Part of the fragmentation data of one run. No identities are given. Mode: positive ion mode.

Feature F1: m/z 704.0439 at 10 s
m/z           Intensität
701.8111      2.44
648.3727      3.61
646.0206      8.73
645.0143      21.77
644.0157      100.00
643.9579      11.64
635.3110      2.33
588.7720      2.79
586.7647      2.44
556.8225      3.26
528.9023      3.38
468.8498      3.73
454.7560      2.10
409.8567      2.56
327.9261      3.49
212.9178      3.03

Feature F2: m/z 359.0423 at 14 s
m/z           Intensität
359.0427      100.00
341.0377      1.54
318.8762      1.06
316.0562      1.18
315.0508      5.80
301.0340      6.62
287.0608      2.68
283.0296      1.58
273.0396      1.38
271.0615      1.77
270.0464      0.95
269.0462      23.61
257.0445      2.52
256.0362      3.31
255.0298      4.42
245.0255      1.30
243.0247      1.26
239.0765      1.46
232.8968      1.38
209.9653      1.38
204.0795      1.50
204.0224      7.81
199.9903      6.38
191.0769      1.26
191.0400      1.18
189.0587      1.22
187.9508      0.99
180.9030      1.26
178.0547      1.34
178.0402      1.02
164.9271      1.38
138.0541      2.05
120.9845      1.14
116.8921      1.26
112.8936      2.60
96.9221       2.01

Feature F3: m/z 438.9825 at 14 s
m/z           Intensität
404.0127      4.73
403.0701      2.12
403.0068      100.00
400.9494      2.30
397.0033      3.55
390.9939      2.62
382.0208      7.53
381.0228      12.51
377.0150      2.86
353.0359      2.55
343.0039      2.12
312.7827      2.37
261.0378      3.05
258.8112      2.80
256.8155      4.67
255.0306      5.11
254.8231      5.29
222.8814      2.24
220.2516      2.06
200.0347      2.06
198.8608      6.67
196.8682      3.30
160.0330      3.86
82.9453       2.30
80.9476       16.69

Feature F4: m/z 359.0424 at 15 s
m/z           Intensität
359.0422      100.00
341.0279      0.88
323.0185      1.18
315.0470      1.56
312.9884      1.16
302.0409      1.71
301.0353      6.37
287.0586      3.38
282.0510      0.76
271.0617      1.84
270.0519      2.29
269.2030      0.81
269.0460      19.70
258.9945      0.76
258.0484      1.16
257.0447      2.54
255.0319      2.52
241.0185      1.11
226.0717      0.83
225.0283      0.81
204.0182      3.10
203.9926      0.93
199.9874      4.51
198.9921      0.86
194.0513      0.68
187.0586      0.71
180.9813      1.06
180.9024      0.91
175.0434      0.68
163.0584      0.91
160.0351      1.91
134.0201      2.22
131.9957      0.73
126.9724      0.81
120.0055      1.76
80.9511       0.86

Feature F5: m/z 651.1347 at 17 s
m/z           Intensität
651.1370      32.71
438.9893      5.42
403.0063      9.39
383.1174      2.10
361.0448      2.13
360.0448      11.22
359.0420      51.03
317.0776      2.10
316.0830      19.17
315.0786      100.00
269.0469      5.04
204.0217      2.43
203.0532      3.88

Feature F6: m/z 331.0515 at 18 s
m/z           Intensität
331.0535      100.00
307.0497      2.71
306.0802      5.52
305.0631      27.39
304.0760      2.59
288.0563      9.02
287.0533      11.16
271.0250      3.83
269.0411      14.09
262.0776      4.96
261.0738      9.36
251.0729      5.86
246.0480      3.83
243.8128      1.92
243.0642      14.77
225.0551      10.60
218.0372      3.38
213.0580      4.85
211.0689      8.45
208.0491      3.83
207.0382      6.99
203.0443      3.38
203.0245      3.04
201.0565      2.48
199.0741      6.31
184.0275      4.17
183.0417      3.61
182.0042      2.26
179.0475      3.61
166.9603      2.82
165.0026      4.40
163.9974      2.14
152.0370      2.37
146.9922      2.71
146.0135      6.09
128.0058      3.72

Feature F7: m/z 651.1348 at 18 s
m/z           Intensität
651.1351      30.08
438.9850      2.01
403.0057      4.98
381.0248      2.41
361.0403      2.41
360.0415      9.55
359.0415      70.56
337.0613      5.49
317.0847      2.67
316.0838      9.25
315.0785      100.00
199.9894      2.34

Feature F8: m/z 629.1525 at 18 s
m/z           Intensität
629.1516      6.77
339.0649      3.12
338.0639      13.85
337.0602      100.00
315.0780      14.40
279.0540      2.25
204.0237      3.42

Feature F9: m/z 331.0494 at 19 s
m/z           Intensität
331.0525      100.00
319.1345      4.05
307.0687      2.41
306.0764      2.58
305.0622      11.46
289.0388      3.27
288.0562      5.69
287.0508      11.37
285.0311      1.64
269.0385      10.16
263.0541      2.24
261.0742      3.10
253.0500      2.24
243.0650      7.50
226.0528      6.89
225.0505      14.47
218.0268      2.58
215.0340      1.81
208.0502      1.90
204.0507      2.50
203.0512      4.31
199.0595      3.02
181.0273      2.07
165.0317      4.39
164.9251      2.07
164.0233      3.10
159.0786      2.76
154.0181      4.14
150.9773      2.93
149.0643      2.33
146.0095      2.58
136.0123      2.50
126.0168      2.93
116.9878      2.41
109.9901      1.46
103.0039      2.76

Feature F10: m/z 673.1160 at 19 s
m/z           Intensität
673.1167      100.00
671.0912      2.94
640.0079      2.75
639.8958      2.84
634.4520      2.57
622.0248      2.84
581.1748      2.84
579.5153      3.49
540.0832      2.75
483.0711      4.31
456.9508      4.50
454.9532      3.21
403.0129      3.85
400.9925      3.76
392.9685      3.03
390.9922      2.48
382.0258      5.04
381.0245      32.57
379.9680      3.12
378.9905      2.75
378.0247      2.48
377.9806      3.39
375.0212      3.30
359.0487      6.70
353.0228      5.69
338.0611      6.97
337.0599      62.50
332.0549      2.94
331.0496      7.06
316.9454      2.48
316.0756      9.81
315.0813      80.91
314.8804      3.21
280.9983      2.94
204.0186      2.66
199.9891      4.77

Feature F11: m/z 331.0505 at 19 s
m/z           Intensität
331.0505      100.00
323.0722      2.23
306.0698      4.75
305.0630      19.29
300.8620      3.59
290.0060      2.62
289.0382      3.20
288.1440      3.20
287.0733      6.68
287.0526      7.95
283.0343      1.55
270.0566      3.20
269.0396      6.40
262.0764      1.84
261.0788      5.91
252.0242      1.84
244.0664      1.84
243.0668      10.56
237.0728      3.20
225.0529      13.37
221.0459      2.42
219.0589      3.97
216.0695      1.55
211.9905      3.78
207.0518      3.78
203.0544      7.17
183.0461      6.10
181.0648      2.42
181.0231      2.91
170.0103      3.59
169.0648      3.59
160.0235      2.33
154.0175      4.26
137.0360      3.20

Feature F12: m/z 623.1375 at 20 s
m/z           Intensität
623.1359      31.19
558.0207      7.74
540.9949      3.02
540.0067      29.06
478.9917      3.44
477.9923      8.76
475.9893      11.60
457.9789      4.17
455.9819      2.90
415.9730      3.44
413.9817      8.28
393.9698      10.09
391.9789      4.71
349.0576      18.19
333.0302      3.38
332.0500      13.60
331.9529      4.59
331.0462      100.00
315.0728      7.07
305.0623      14.87
287.0518      13.78
268.9270      3.32
248.9807      3.99
247.9294      2.96
246.9192      3.81
243.0627      5.20
226.0566      2.84
217.0804      3.93

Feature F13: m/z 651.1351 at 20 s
m/z           Intensität
651.1359      27.17
472.9831      5.97
402.9985      2.11
361.0448      6.27
360.0483      4.64
359.0414      49.49
353.0255      2.17
338.7408      2.35
318.3593      2.35
317.0862      4.34
316.0807      9.83
315.0781      100.00
269.0437      2.05

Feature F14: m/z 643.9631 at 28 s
m/z           Intensität
609.9426      50.00
608.0466      78.30
607.0789      78.30
568.8169      47.83
535.0042      45.66
512.7903      34.78
508.1707      58.71
498.9480      43.49
485.9956      69.56
464.7461      41.32
447.9698      54.37
403.8211      65.22
397.9913      47.83
381.9714      54.37
353.0204      95.66
297.0836      50.00
294.0945      43.49
203.0495      100.00
178.0028      58.71
164.9230      60.88
150.0210      58.71

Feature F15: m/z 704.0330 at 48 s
m/z           Intensität
651.0028      3.92
646.0259      5.23
645.0186      22.66
644.0098      100.00
642.4366      3.49
642.3336      3.92
624.8558      6.10
623.8151      8.28
620.7328      7.19
589.8528      3.70
582.0165      5.23
570.9664      8.06
532.9797      6.32
532.8835      5.23
502.7808      7.19
494.9442      3.70
478.9509      4.36
472.7363      11.11
282.8584      5.88
135.0022      6.76

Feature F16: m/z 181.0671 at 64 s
m/z           Intensität
177.9769      86.35
156.9729      52.27
152.1274      81.81
138.0634      90.93
98.0743       54.56
97.9698       100.00

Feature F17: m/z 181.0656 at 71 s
m/z           Intensität
159.9707      29.54
141.9594      59.07
138.0641      100.00

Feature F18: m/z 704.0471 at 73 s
m/z           Intensität
656.7797      2.86
646.0264      5.55
645.1901      4.04
645.0222      16.16
644.1862      3.70
644.0100      100.00
639.8302      4.04
584.9022      5.55
542.9357      5.73
512.8699      8.42
424.8203      4.04
392.8846      6.90
376.9353      4.21
355.9558      6.06
226.9460      5.39
170.0129      3.87

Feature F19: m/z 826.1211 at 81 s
m/z           Intensität
798.0508      4.25
747.0251      4.62
738.3939      5.36
730.8218      3.70
714.2778      10.53
702.7338      3.51
696.7983      3.70
643.9977      3.33
643.9581      4.81
624.0068      3.51
623.0287      7.03
622.0728      12.94
622.0250      100.00
527.0668      4.44
503.9400      4.44
457.1683      6.10
455.9879      4.81
420.8894      3.33
393.9477      4.44
349.9628      3.33
250.0445      4.62
227.0768      4.81
207.1019      9.43
206.1042      5.73
205.0960      25.32
188.0726      16.27

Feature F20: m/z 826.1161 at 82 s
m/z           Intensität
823.0399      10.35
767.1784      5.52
764.9337      7.59
763.0135      7.93
714.9119      10.00
677.1102      9.66
645.0173      9.66
623.0255      30.69
622.0286      100.00
621.8684      5.52
621.6520      7.93
620.5651      11.04
620.1192      5.52
599.9974      12.41
562.8614      11.72
558.0104      10.00
475.1399      16.89
355.0075      12.41
352.9543      8.97
331.0125      7.93
271.9294      10.69
249.0593      10.69
243.9304      10.69
207.7811      10.00
205.0982      58.98
202.0416      9.31
189.0626      6.21
188.0698      43.12

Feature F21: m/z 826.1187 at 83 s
m/z           Intensität
769.3671      3.30
764.9565      5.69
736.8661      3.12
730.5021      4.22
725.8651      3.12
654.9385      8.81
623.0416      8.99
622.0270      100.00
621.9661      4.59
621.5971      3.85
475.9904      5.87
393.9841      8.07
352.8795      4.59
249.0549      4.77
205.0971      42.02
203.0545      4.95
189.0755      3.49
175.0302      6.05

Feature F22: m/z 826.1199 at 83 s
m/z           Intensität
806.9597      5.32
712.9874      2.66
689.5843      3.40
684.9900      2.51
648.6240      3.99
644.0158      4.28
631.7545      4.43
623.0331      16.54
622.0280      100.00
603.9894      4.28
602.9970      3.25
582.8347      3.10
555.0145      2.81
540.0079      6.05
507.7453      2.66
474.5171      4.58
469.1071      3.10
415.0260      3.25
351.9580      4.14
250.0624      3.84
205.0990      27.91
190.0714      5.32
188.0680      13.88

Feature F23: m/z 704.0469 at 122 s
m/z           Intensität
646.0031      10.47
645.0159      21.56
644.9643      5.13
644.0076      100.00
643.8945      7.18
612.9036      9.86
602.0156      12.32
573.9837      5.75
553.8983      5.34
549.0032      5.75
511.8867      4.72
484.9718      4.31
475.7135      4.11
456.8859      7.80
438.9479      6.57
423.8779      6.37
401.9800      4.31
313.9706      3.49
249.0046      3.70
83.0200       5.55

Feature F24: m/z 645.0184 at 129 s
m/z           Intensität
645.0126      100.00
557.6998      11.05
506.4033      21.05
502.9636      13.16
501.7967      13.68
500.7955      11.58
486.9947      22.10
476.8318      11.05
446.8460      10.53
406.7694      14.21
367.9668      14.74
348.7888      11.58
304.9068      11.58

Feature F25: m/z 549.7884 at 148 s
m/z           Intensität
549.7895      100.00
522.9703      27.93
504.2745      24.27
503.9910      24.27
492.8218      25.00
488.9412      15.44
488.3092      14.71
484.1791      20.59
482.2599      25.00
480.9404      13.96
472.8495      20.59
468.3375      26.46
452.4700      27.93
437.0951      26.46
422.9640      17.65
397.1953      28.69
395.2276      23.54
366.2580      13.23
324.1472      69.14
315.0009      44.12
307.1473      21.33
302.8899      20.59
299.1063      17.65
296.1464      36.04
295.1967      33.81
275.0446      13.23
274.8971      20.59
272.1829      24.27
262.0967      36.77
236.0544      13.96
176.1208      24.27
170.0609      25.73
159.0974      25.73
110.0790      25.00
80.9464       27.20

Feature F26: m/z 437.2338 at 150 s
m/z           Intensität
437.2345      100.00
394.2430      13.46
390.0399      9.30
363.0042      7.05
292.8593      5.13
291.1125      13.46
247.1448      10.25
235.1511      7.69
221.1137      7.05
103.0612      11.86

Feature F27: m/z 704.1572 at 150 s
m/z           Intensität
691.6146      5.72
644.0081      100.00
643.9431      5.92
622.0295      5.72
611.3361      6.71
607.6727      6.31
606.3164      5.92
465.9624      7.30
449.9062      5.92
442.2196      6.51
397.7287      6.71
397.2106      6.90
396.9116      6.12
368.1916      6.12
366.1479      7.50
356.1852      10.06
327.1877      8.09
300.1991      9.66
292.1067      8.28
276.1006      5.72
254.1478      6.90
228.1311      7.30
215.0461      5.72
214.0650      6.12
204.0858      13.01
201.1216      6.71
197.1373      5.92
197.0433      10.25
187.0779      5.72
186.0860      9.47
184.0637      10.25
150.9974      7.69
138.0523      6.71
128.0719      6.71
121.0195      7.50

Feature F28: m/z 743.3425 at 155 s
m/z           Intensität
743.3460      100.00
741.3172      11.70
740.2755      14.89
738.3792      13.12
738.3323      19.50
737.6702      11.70
735.8743      14.19
731.3605      18.80
706.9677      12.06
699.9958      12.41
694.2812      17.73
686.1309      18.09
682.3852      25.90
654.9466      10.99
643.1569      13.47
642.9523      13.12
642.6235      11.70
637.2784      10.64
634.8143      17.38
578.7723      10.99
575.4457      13.12
574.6960      13.12
569.2665      13.47
525.7574      12.06
513.2223      13.47
506.8821      14.19
505.2550      16.32
500.8391      11.35
498.1443      10.64
374.7601      11.70
345.1881      13.12
337.1522      22.35
309.9488      10.29
240.1290      26.24
222.1202      11.70
213.0364      10.29

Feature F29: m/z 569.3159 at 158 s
m/z           Intensität
569.3136      100.00
567.6652      7.55
566.3938      5.19
563.6265      3.93
507.3339      5.35
505.5772      3.30
504.6694      3.30
503.9443      3.78
483.9545      5.82
478.0168      4.72
475.9113      4.24
469.1284      4.40
437.2395      5.03
402.0818      2.67
393.2109      6.29
386.9657      3.30
381.9611      3.78
370.3180      2.83
362.0124      6.60
345.8191      4.87
339.0293      5.66
332.9161      7.07
288.9367      3.46
282.8525      3.62
241.0788      5.03
201.1235      5.35
183.9536      6.76
155.1192      6.76
113.0540      5.35

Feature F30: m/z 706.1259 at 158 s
m/z           Intensität
704.3962      9.00
695.3698      5.50
685.8901      9.17
685.6284      6.17
682.3597      5.50
655.3518      6.34
649.7321      7.00
649.0494      8.00
646.0270      9.00
645.0034      22.50
644.6817      5.33
644.0148      100.00
634.6949      5.83
624.5594      5.00
613.6506      6.84
572.8685      5.00
536.8369      4.83
524.2632      5.33
491.2734      6.34
490.8217      5.67
458.1491      8.33
420.9204      6.84
400.8587      4.83
400.2630      8.17
392.8258      4.83
338.0793      5.50
241.0026      5.83
229.1365      5.83
201.1266      10.67
200.0982      6.50
197.1257      12.50
185.0901      6.00
180.1095      5.33
173.1269      5.17
128.0703      5.33
117.0987      6.67

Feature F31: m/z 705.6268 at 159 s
m/z           Intensität
703.8873      15.23
700.9696      7.37
669.8694      8.84
645.0112      8.11
644.0098      100.00
643.2183      6.63
626.0287      5.90
620.8243      9.34
617.8381      9.83
611.3367      7.62
598.3406      9.83
593.3014      7.62
584.0322      5.65
568.6534      9.83
564.9813      6.63
564.8773      5.65
561.8383      6.63
521.8629      5.40
519.4051      6.63
502.8540      8.36
495.9385      5.16
491.7642      7.86
473.0379      5.40
455.7584      9.83
448.8886      11.55
429.2522      5.16
338.9120      5.90
306.9561      12.29
297.1928      7.62
295.1401      5.90
274.0892      8.60
262.9400      7.12
239.0827      7.12
228.1329      10.81
173.1298      5.40
84.9118       6.39

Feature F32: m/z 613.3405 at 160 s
m/z           Intensität
613.3403      100.00
611.1289      6.57
610.0895      5.12
598.6611      4.47
570.8898      4.34
537.1656      3.42
518.2821      2.76
499.9737      4.47
493.0462      4.34
486.0365      3.28
476.0507      3.81
468.8904      4.34
447.0001      4.07
440.0786      2.76
439.0704      10.51
435.0692      6.18
430.8868      2.76
428.9232      4.21
414.8251      3.02
391.0517      4.47
388.7905      4.99
374.9374      4.21
359.1213      3.15
281.0102      2.89
273.0112      3.55
268.9812      7.23
169.0801      4.73
158.9653      3.02
134.9911      3.55

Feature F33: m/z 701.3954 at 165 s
m/z           Intensität
701.3918      100.00
699.0828      4.73
698.0146      6.22
669.1586      5.22
645.0075      6.71
644.0070      98.24
643.9535      10.45
643.9103      6.47
641.0708      6.22
638.7496      8.46
637.0784      5.97
636.6918      5.22
630.7767      10.94
588.9014      5.22
578.9195      5.47
563.8168      4.23
535.5530      11.44
527.3615      11.44
494.9475      5.47
470.5512      5.72
466.9084      8.21
404.8321      7.96
398.9152      5.22
375.9138      6.22
326.9012      8.21
317.9382      8.70
304.0501      6.96
186.0017      4.23
160.0609      3.98

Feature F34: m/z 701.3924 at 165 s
m/z           Intensität
701.3896      34.64
699.5478      7.59
673.0895      5.28
645.0291      11.05
644.0110      100.00
643.9515      11.72
641.0155      4.62
636.8401      5.28
578.9372      5.11
556.1876      8.58
547.8658      4.79
543.1610      2.80
540.0875      6.11
538.8944      4.79
524.6961      3.96
523.0137      3.30
476.8744      2.64
469.0435      3.96
466.4130      3.13
464.0032      4.79
462.9874      4.29
431.8092      6.11
389.0512      4.62
365.4518      3.63
326.8951      4.46
294.8586      3.30

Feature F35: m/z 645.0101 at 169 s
m/z           Intensität
645.0050      48.63
643.3307      64.84
602.0030      75.64
585.0921      64.84
575.8751      62.15
553.8586      64.84
541.8422      83.76
528.8929      51.34
527.9547      75.64
478.9494      97.25
473.1510      56.75
470.2128      51.34
463.9021      100.00
453.7433      54.03
406.1559      67.52
392.9108      81.07
352.9634      54.03
325.0306      54.03
281.0745      75.64
253.1019      91.88
218.9290      81.07
165.0909      45.94

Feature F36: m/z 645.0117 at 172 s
m/z           Intensität
645.0101      100.00
642.3110      57.40
640.3516      68.48
602.0120      44.44
585.7209      70.34
557.8257      38.87
525.0074      44.44
523.8965      59.26
488.8048      53.68
486.8731      62.94
470.0754      57.40
465.1396      40.74
435.4449      62.94
428.8495      57.40
424.1525      48.14
418.8467      44.44
363.7787      50.00
355.4257      50.00
342.1108      42.57
331.8209      68.48
255.1160      66.67
217.1162      48.14
164.9197      55.54
135.0038      61.08

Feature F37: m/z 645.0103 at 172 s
m/z           Intensität
645.0124      100.00
643.2301      42.05
642.2069      11.60
613.0224      31.17
609.8972      19.57
587.2836      21.75
586.8860      16.67
584.8740      11.60
575.0425      13.04
543.7443      17.39
539.6141      23.93
538.7441      16.67
528.7968      18.12
518.9230      18.12
507.7884      22.48
502.9406      14.50
471.0154      16.67
450.3270      22.48
440.9000      23.20
430.2891      18.84
416.8870      21.02
395.1497      18.12
353.9122      21.75
319.2455      13.77
278.1617      12.32
259.1306      15.22
256.1733      21.02

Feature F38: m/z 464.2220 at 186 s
m/z           Intensität
464.2181      100.00
447.2443      8.83
426.1806      7.49
415.9272      6.41
404.1872      10.16
380.9768      5.62
377.1718      4.81
376.1581      7.49
361.1172      5.62
343.2052      6.68
332.9301      5.62
325.0188      4.54
316.1498      6.15
311.1470      8.56
299.9803      8.56
298.1230      18.44
297.1188      45.73
294.0634      6.68
292.9204      8.56
291.1517      6.68
288.1601      25.93
286.1401      5.88
273.2221      9.09
271.2059      5.88
270.0705      7.49
269.1240      8.29
254.1280      6.41
253.1935      8.02
251.1181      8.56
232.9450      7.75
211.1098      8.83
207.9547      10.16
203.0711      6.68
199.0738      5.62
173.0619      6.95
133.9886      10.42

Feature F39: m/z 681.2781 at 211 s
m/z           Intensität
681.2808      25.39
612.1205      11.60
591.4221      9.09
589.6613      10.03
575.0271      13.17
572.9051      11.91
548.8624      9.09
530.2289      7.53
529.2035      10.03
518.1924      7.53
512.1684      12.54
501.8053      9.09
496.9008      8.47
482.1798      9.41
463.7760      10.66
430.1742      19.75
429.1674      56.45
424.9680      7.84
418.0336      13.79
411.1537      10.35
406.9677      8.78
370.9283      7.84
369.1305      9.41
335.1271      7.84
334.1238      8.78
332.1110      12.23
305.1508      10.35
301.1294      11.91
299.1393      100.00
286.1273      16.30
285.1184      9.09
282.0805      8.15
264.1258      8.78
226.9585      10.97
225.0999      9.09
147.1162      10.66

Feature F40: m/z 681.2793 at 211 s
m/z           Intensität
681.2735      7.54
649.2625      33.76
646.1490      6.56
645.2691      7.21
635.1349      9.51
624.6783      6.88
624.5255      12.79
621.1849      9.84
603.2515      7.87
596.8517      7.54
594.8224      6.56
580.2474      8.53
560.8649      7.87
529.2001      14.10
512.2162      6.88
482.2185      14.43
466.9941      6.23
446.8541      7.54
443.9196      9.51
430.1729      20.98
429.1653      100.00
429.1141      11.15
411.1508      8.20
369.1782      9.84
346.9128      11.80
321.1321      11.47
299.1345      56.74
291.3043      7.87
271.1503      6.56
271.1100      7.21
226.9472      15.09
226.8805      7.54
218.9298      10.49
178.1381      7.21
166.0872      11.15
89.0444       16.06

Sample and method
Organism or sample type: Homo sapiens
Acquired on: maXis
Preparation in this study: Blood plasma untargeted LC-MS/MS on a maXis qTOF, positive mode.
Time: 060 min after dosing
Treatment: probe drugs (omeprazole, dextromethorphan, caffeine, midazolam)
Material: blood plasma
Method: LC-MS/MS positive mode maXis
Clinical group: before antibiotics
Title: INN - Drug Metabolism Blood
Accession: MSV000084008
